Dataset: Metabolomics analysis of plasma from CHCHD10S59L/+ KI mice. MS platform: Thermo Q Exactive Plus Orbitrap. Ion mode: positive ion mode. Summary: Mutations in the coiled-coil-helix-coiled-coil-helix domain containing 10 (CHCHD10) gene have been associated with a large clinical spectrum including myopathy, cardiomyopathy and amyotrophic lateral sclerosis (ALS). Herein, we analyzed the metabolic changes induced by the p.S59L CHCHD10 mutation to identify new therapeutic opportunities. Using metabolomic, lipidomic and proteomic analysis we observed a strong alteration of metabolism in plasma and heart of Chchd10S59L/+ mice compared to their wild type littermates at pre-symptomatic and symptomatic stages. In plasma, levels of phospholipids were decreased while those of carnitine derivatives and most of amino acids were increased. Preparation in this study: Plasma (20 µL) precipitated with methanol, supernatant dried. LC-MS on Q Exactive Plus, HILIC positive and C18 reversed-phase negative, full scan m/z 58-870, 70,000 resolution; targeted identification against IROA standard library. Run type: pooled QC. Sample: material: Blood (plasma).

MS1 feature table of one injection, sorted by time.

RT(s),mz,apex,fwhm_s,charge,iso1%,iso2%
97,310.202,9.7e5,4,-,-,-
97,386.303,9.4e5,5,-,-,-
97,161.096,8.4e5,5,-,-,-
97,207.058,7.8e5,9,-,-,-
97,531.311,6.7e5,22,-,-,-
97,255.171,6.6e5,6,-,-,-
97,289.181,5.7e5,16,-,-,-
97,239.140,4.8e5,4,-,-,-
97,739.540,4.6e5,4,2,74,-
97,280.192,3.4e5,6,-,-,-
98,224.129,1.5e6,5,1,20,-
98,299.234,1.1e6,5,-,-,-
98,292.192,9.7e5,6,-,-,-
98,330.248,7.7e5,8,-,-,-
98,251.150,4.6e5,5,-,-,-
98,369.287,4.3e5,5,-,-,-
98,388.318,4.2e5,3,-,-,-
98,329.235,3.5e5,5,-,-,-
98,304.192,3.3e5,11,-,-,-
98,306.207,1.9e6,16,1,22,-
98,313.213,1.9e6,8,-,-,-
98,337.213,1.1e6,6,1,24,-
98,207.102,8.0e5,4,-,-,-
98,156.139,7.6e5,9,-,-,-
98,315.229,6.6e5,5,-,-,-
98,270.171,6.5e5,6,-,-,-
98,295.109,5.9e5,8,-,-,-
98,138.128,5.8e5,10,-,-,-
98,374.209,4.9e5,5,-,-,-
98,230.139,3.7e5,9,-,-,-
98,232.155,3.6e5,14,-,-,-
98,369.240,3.5e5,9,-,-,-
98,353.208,3.4e5,10,-,-,-
98,230.151,3.4e5,10,-,-,-
98,184.134,2.4e6,11,-,-,-
98,152.107,1.4e6,9,-,-,-
98,127.051,1.2e6,9,-,-,-
98,397.271,1.2e6,5,-,-,-
98,225.113,8.7e5,4,-,-,-
98,295.203,8.2e5,8,-,-,-
98,343.224,8.1e5,13,-,-,-
98,283.202,7.7e5,10,-,-,-
98,167.071,6.6e5,8,-,-,-
98,359.255,6.0e5,9,-,-,-
98,227.212,5.5e5,11,-,-,-
98,237.160,5.4e5,10,-,-,-
98,189.091,5.1e5,5,-,-,-
98,349.177,5.0e5,11,-,-,-
98,111.056,4.3e5,6,-,-,-
98,170.082,4.2e5,7,-,-,-
98,240.124,3.9e5,12,-,-,-
98,308.187,3.8e5,6,-,-,-
98,341.208,3.5e5,9,-,-,-
98,120.045,3.4e5,7,-,-,-
98,479.369,1.0e6,9,-,-,-
98,240.160,9.1e5,5,-,-,-
98,340.213,8.0e5,8,-,-,-
98,494.361,7.8e5,10,1,28,-
98,333.149,7.0e5,5,-,-,-
98,202.163,4.7e5,9,-,-,-
98,519.490,4.5e5,9,-,-,-
98,334.120,3.7e5,5,-,-,-
98,373.235,3.4e5,8,-,-,-
98,270.218,3.3e5,11,-,-,-
99,335.197,2.3e6,5,1,21,-
99,321.218,9.9e5,10,-,-,-
99,311.198,7.0e5,6,-,-,-
99,225.088,6.0e5,4,-,-,-
99,166.123,5.1e5,9,-,-,-
99,136.076,4.6e5,9,-,-,-
99,365.172,4.3e5,5,-,-,-
99,81.034,3.9e5,4,-,-,-
99,254.103,3.6e5,3,-,-,-
99,174.055,1.0e6,8,-,-,-
99,251.078,8.9e5,7,-,-,-
99,182.082,3.7e5,5,-,-,-
99,239.103,4.9e5,4,-,-,-
99,269.187,4.3e5,5,-,-,-
100,137.046,2.2e6,8,-,-,-
100,135.081,2.1e6,9,-,-,-
100,375.179,5.3e5,11,-,-,-
100,209.139,5.3e5,7,-,-,-
100,219.077,3.6e5,6,-,-,-
100,258.134,3.5e5,5,-,-,-
100,480.345,3.3e5,7,-,-,-
100,247.108,1.7e6,6,1,17,-
100,151.006,1.5e6,5,-,-,-
100,215.176,1.1e6,8,-,-,-
100,158.060,7.8e5,7,-,-,-
100,252.160,6.4e5,5,-,-,-
100,147.056,6.3e5,10,-,-,-
100,223.028,4.9e5,3,-,-,-
100,96.009,4.4e5,5,-,-,-
100,492.345,4.2e5,9,-,-,-
100,157.134,3.9e5,8,-,-,-
100,311.104,3.5e5,8,-,-,-
100,120.012,3.3e5,5,-,-,-
100,245.078,1.4e6,5,-,-,-
100,136.062,9.4e5,8,-,-,-
100,132.045,6.3e5,7,-,-,-
100,130.066,6.1e5,7,-,-,-
100,381.213,4.7e5,9,-,-,-
100,468.345,4.1e5,6,-,-,-
100,157.076,3.6e5,9,-,-,-
100,144.066,2.6e6,7,-,-,-
100,192.069,9.8e5,4,-,-,-
100,198.113,3.4e5,9,-,-,-
101,287.161,6.3e5,4,-,-,-
101,225.160,5.9e5,11,-,-,-
101,175.076,5.5e5,4,-,-,-
101,124.053,6.2e5,5,-,-,-
101,199.144,4.5e5,9,-,-,-
101,193.086,4.2e5,5,-,-,-
101,133.050,3.5e5,5,-,-,-
101,150.059,3.3e5,3,-,-,-
101,228.124,2.5e6,5,-,-,-
101,210.113,2.0e6,5,1,14,-
101,176.038,5.5e5,4,-,-,-
101,162.055,5.4e5,9,-,-,-
101,211.097,5.2e5,4,-,-,-
101,147.081,4.9e5,6,-,-,-
101,140.107,3.8e5,19,-,-,-
102,298.098,1.8e6,8,-,-,-
102,436.162,1.0e6,9,1,26,-
102,129.066,6.4e5,5,-,-,-
102,208.065,6.1e5,3,-,-,-
102,130.050,4.3e5,5,-,-,-
102,206.118,3.5e5,10,-,-,-
102,147.077,3.7e5,4,-,-,-
102,76.040,1.7e6,3,-,-,-
102,188.075,9.5e5,5,-,-,-
102,223.145,5.5e5,8,-,-,-
102,132.066,5.4e5,7,-,-,-
102,468.380,3.9e5,9,-,-,-
102,114.056,9.2e5,5,-,-,-
103,263.122,8.6e5,3,1,19,-
103,325.240,3.5e5,6,-,-,-
103,355.224,2.5e6,6,-,-,-
103,218.139,1.2e6,6,1,11,-
103,246.134,9.3e5,11,-,-,-
103,351.193,8.9e5,4,-,-,-
103,204.124,8.6e5,5,-,-,-
103,194.049,3.8e5,3,-,-,-
103,225.124,3.6e5,6,-,-,-
103,121.065,4.6e5,9,-,-,-
103,447.094,3.5e5,7,-,-,-
104,356.227,4.9e5,5,-,-,-
104,199.181,1.1e6,9,-,-,-
105,187.145,2.2e6,7,1,11,-
105,151.076,1.0e6,6,-,-,-
105,150.128,5.3e5,24,-,-,-
105,102.056,5.1e5,7,-,-,-
105,216.124,4.2e5,7,-,-,-
105,297.146,3.7e5,4,-,-,-
105,168.102,1.1e6,6,1,12,-
105,138.092,6.2e5,7,-,-,-
105,242.187,4.1e5,6,-,-,-
105,259.109,2.4e6,5,1,17,-
105,74.097,1.6e6,32,-,-,-
105,123.081,1.2e6,6,-,-,-
105,422.155,5.3e5,6,1,21,-
105,226.108,3.4e5,5,-,-,-
106,116.046,2.4e6,6,-,-,-
106,253.165,5.4e5,7,-,-,-
106,151.097,2.1e6,6,-,-,-
107,153.041,1.8e6,7,-,-,-
107,157.086,1.6e6,6,-,-,-
108,247.093,3.5e5,5,-,-,-
108,273.145,1.4e6,5,1,19,-
108,279.135,4.7e5,4,-,-,-
108,262.102,3.4e5,6,-,-,-
109,162.077,1.2e6,7,1,7,-
110,183.077,4.0e5,7,-,-,-
110,126.055,3.9e5,5,-,-,-
110,105.034,3.9e5,1,-,-,-
110,266.114,1.0e6,4,-,-,-
110,269.096,4.7e5,5,-,-,-
110,210.161,4.5e5,1,-,-,-
110,112.896,4.3e5,1,-,-,-
110,111.092,4.0e5,9,-,-,-
111,195.077,5.0e5,3,-,-,-
111,223.053,9.1e5,4,1,14,33
112,90.056,2.2e6,3,1,4,-
112,205.042,3.3e5,4,-,-,-
112,485.291,6.1e5,1,-,-,-
113,296.259,1.9e6,1,1,15,-
113,104.108,8.2e5,3,-,-,-
113,338.343,5.1e5,2,1,21,-
113,93.045,4.7e5,5,-,-,-
113,86.097,3.7e5,2,-,-,-
113,62.038,8.4e5,1,-,-,-
113,89.060,6.8e5,6,-,-,-
113,759.517,6.7e5,5,1,50,-
114,61.053,4.7e5,1,-,-,-
114,133.086,6.5e5,6,-,-,-
114,220.098,1.9e6,5,1,13,-
114,332.332,9.1e5,4,-,-,-
114,402.133,4.9e5,10,-,-,-
114,230.139,3.8e5,5,-,-,-
115,338.051,2.8e6,14,-,-,-
115,446.055,2.4e6,14,-,-,-
115,340.049,2.4e6,14,-,-,-
115,444.058,2.3e6,13,-,-,-
115,336.054,1.5e6,13,-,-,-
115,715.067,1.3e6,13,-,-,-
115,501.056,1.3e6,14,-,-,-
115,177.044,1.2e6,14,-,-,-
115,497.062,1.2e6,14,-,-,-
115,342.046,9.6e5,14,-,-,-
115,285.048,9.3e5,14,-,-,-
115,391.055,8.8e5,14,-,-,-
115,717.064,8.6e5,12,1,9,44
115,442.061,8.4e5,13,-,-,-
115,709.076,8.1e5,10,1,16,-
115,393.052,7.8e5,14,-,-,-
115,503.053,6.1e5,8,-,-,-
115,287.045,5.8e5,14,-,-,-
115,268.176,5.6e5,6,-,-,-
115,495.065,4.7e5,10,-,-,-
115,395.049,4.6e5,9,-,-,-
115,389.058,4.0e5,15,-,-,-
115,359.216,3.9e5,5,-,-,-
116,448.052,1.7e6,13,-,-,-
116,179.041,1.2e6,14,-,-,-
116,173.067,9.9e5,7,-,-,-
116,130.062,6.3e5,7,-,-,-
116,181.038,4.2e5,13,-,-,-
116,62.044,2.4e6,6,-,-,-
116,102.067,1.9e6,6,-,-,-
116,62.038,1.7e6,5,-,-,-
116,375.248,4.4e5,3,1,19,-
116,191.107,8.5e5,11,-,-,-
117,172.097,1.9e6,5,1,9,-
117,133.077,3.6e5,4,-,-,-
118,713.070,1.8e6,14,-,-,-
118,499.059,1.6e6,13,-,-,-
118,711.073,1.4e6,13,1,20,-
118,450.050,6.3e5,14,-,-,-
118,283.051,5.6e5,14,-,-,-
118,345.201,4.0e5,3,-,-,-
118,552.062,3.4e5,3,-,-,-
118,403.207,4.3e5,4,1,25,-
118,361.232,4.9e5,3,1,19,-
118,471.269,7.1e5,6,1,32,-
119,61.036,7.3e5,2,-,-,-
119,61.046,4.5e5,2,-,-,-
119,212.114,3.4e5,5,-,-,-
120,417.259,1.1e6,5,1,28,-
120,85.029,5.3e5,3,-,-,-
120,145.050,3.9e5,5,-,-,-
120,415.243,4.6e5,7,1,31,-
120,220.089,6.2e5,5,-,-,-
120,309.112,3.7e5,2,-,-,-
120,61.036,3.4e5,2,-,-,-
121,500.306,2.1e6,2,1,30,-
121,482.296,1.8e6,2,1,39,-
121,517.332,1.1e6,2,1,28,-
121,204.087,3.4e5,5,-,-,-
121,236.092,1.3e6,4,1,14,-
121,434.268,8.5e5,2,1,27,-
121,320.138,7.4e5,9,-,-,-
121,258.171,4.7e5,2,-,-,-
121,283.176,4.3e5,4,-,-,-
121,138.055,3.7e5,6,-,-,-
121,296.259,2.8e6,1,1,24,-
121,410.268,1.9e6,2,1,21,-
121,209.056,1.8e6,3,1,10,-
121,280.264,1.4e6,1,1,16,-
121,311.234,1.1e6,1,-,-,-
121,118.066,1.1e6,6,-,-,-
121,124.113,1.0e6,2,-,-,-
121,393.241,9.8e5,2,1,21,-
121,188.129,9.6e5,4,-,-,-
121,438.299,8.7e5,4,1,19,-
121,485.291,8.3e5,2,1,27,-
121,259.166,7.3e5,7,-,-,-
121,152.107,6.3e5,9,-,-,-
121,369.353,6.0e5,1,-,-,-
121,341.245,5.7e5,9,-,-,-
121,125.097,5.4e5,8,-,-,-
121,284.296,5.0e5,6,-,-,-
121,179.046,5.0e5,3,-,-,-
121,338.343,4.7e5,2,-,-,-
121,298.275,4.5e5,1,-,-,-
121,111.081,4.2e5,9,-,-,-
121,107.086,4.1e5,10,-,-,-
121,140.048,3.8e5,3,-,-,-
121,294.244,3.7e5,1,-,-,-
121,279.233,3.3e5,2,-,-,-
121,310.239,3.3e5,2,-,-,-
121,245.078,2.1e6,3,1,9,-
121,286.177,5.9e5,2,-,-,-
121,253.094,5.8e5,3,-,-,-
121,270.121,5.4e5,4,-,-,-
122,431.099,7.0e5,3,1,23,-
122,268.176,5.5e5,4,-,-,-
122,124.087,5.0e5,45,-,-,-
122,83.061,1.6e6,6,-,-,-
122,285.084,1.4e6,4,1,12,-
122,185.165,4.1e5,15,-,-,-
122,215.153,9.5e5,9,-,-,-
122,91.055,3.6e5,9,-,-,-
122,74.097,1.6e6,4,-,-,-
122,264.040,1.2e6,4,-,-,-
122,173.137,8.2e5,12,-,-,-
122,67.055,6.8e5,9,-,-,-
122,347.216,5.0e5,10,-,-,-
122,327.229,4.1e5,4,-,-,-
122,186.113,3.6e5,5,-,-,-
122,227.103,3.3e5,6,-,-,-
123,180.102,2.1e6,9,1,11,-
123,247.014,1.8e6,4,-,-,-
123,339.229,1.3e6,7,1,22,-
123,240.171,9.7e5,8,1,16,-
123,357.240,9.2e5,4,1,22,-
123,321.218,6.1e5,7,-,-,-
123,403.244,5.9e5,7,-,-,-
123,227.176,5.8e5,10,-,-,-
123,325.213,4.9e5,9,1,24,-
123,221.035,4.6e5,4,-,-,-
123,456.308,3.6e5,4,-,-,-
123,329.244,3.5e5,4,-,-,-
123,231.171,1.1e6,5,-,-,-
123,427.304,9.2e5,7,1,23,-
123,377.228,9.1e5,5,1,30,-
123,236.084,5.6e5,7,-,-,-
123,245.150,4.3e5,4,-,-,-
123,119.086,1.6e6,9,-,-,-
123,173.118,9.3e5,11,-,-,-
124,110.105,5.2e5,9,-,-,-
124,538.282,3.8e5,11,-,-,-
124,391.243,3.8e5,6,-,-,-
124,236.138,3.4e5,7,-,-,-
124,136.112,2.2e6,9,-,-,-
124,83.061,1.9e6,47,-,-,-
124,126.128,1.0e6,9,-,-,-
124,143.082,5.1e5,5,-,-,-
124,554.257,3.6e5,2,-,-,-
124,153.139,3.4e5,7,-,-,-
124,272.161,4.8e5,6,-,-,-
124,126.022,4.2e5,10,-,-,-
125,279.138,5.5e5,6,-,-,-
125,89.060,4.8e5,2,-,-,-
125,259.130,1.6e6,4,1,17,-
125,212.129,6.5e5,7,-,-,-
125,251.122,4.1e5,5,-,-,-
126,431.397,4.7e5,7,-,-,-
126,306.122,4.0e5,6,-,-,-
126,177.113,5.4e5,6,-,-,-
126,515.316,4.5e5,5,-,-,-
126,284.208,1.6e6,8,-,-,-
126,418.385,5.2e5,6,-,-,-
126,462.269,1.8e6,7,1,28,-
126,378.165,1.6e6,6,-,-,-
126,336.229,1.4e6,9,1,22,-
126,399.371,1.2e6,9,1,28,-
126,177.092,6.2e5,7,-,-,-
126,254.148,5.3e5,8,-,-,-
126,225.160,4.4e5,15,-,-,-
127,133.086,1.1e6,7,-,-,-
127,129.066,8.1e5,6,-,-,-
127,497.306,4.6e5,6,-,-,-
127,304.105,3.8e5,6,-,-,-
127,142.087,3.5e5,7,-,-,-
127,517.304,1.2e6,8,-,-,-
127,89.060,5.7e5,5,-,-,-
127,476.350,3.6e5,9,-,-,-
128,499.293,1.8e6,7,-,-,-
128,95.086,1.4e6,21,-,-,-
128,160.097,1.3e6,9,-,-,-
128,368.275,9.1e5,7,-,-,-
128,379.168,3.7e5,6,-,-,-
128,150.055,7.2e5,10,-,-,-
128,151.097,4.6e5,12,-,-,-
128,153.091,3.7e5,6,-,-,-
128,286.185,6.3e5,10,-,-,-
128,163.076,5.9e5,10,-,-,-
128,265.101,5.6e5,10,-,-,-
128,482.287,5.0e5,9,-,-,-
128,200.238,4.0e5,12,-,-,-
129,417.381,1.8e6,8,-,-,-
129,368.426,9.6e5,5,1,26,-
129,168.066,6.1e5,9,-,-,-
129,216.124,6.0e5,4,-,-,-
129,561.359,5.8e5,10,1,39,-
129,482.274,4.9e5,6,-,-,-
129,273.182,3.5e5,6,-,-,-
129,302.180,3.4e5,6,-,-,-
129,172.097,3.9e5,4,-,-,-
129,118.087,2.8e6,16,-,-,-
129,301.177,2.1e6,6,-,-,-
129,204.070,8.6e5,4,-,-,-
129,389.227,6.7e5,6,1,21,-
130,417.222,2.4e6,8,1,25,-
130,266.114,2.0e6,4,1,16,-
130,391.206,9.9e5,6,1,25,-
130,326.379,8.3e5,3,1,25,-
130,115.051,7.6e5,6,-,-,-
130,151.062,9.0e5,7,-,-,-
131,159.121,5.7e5,8,-,-,-
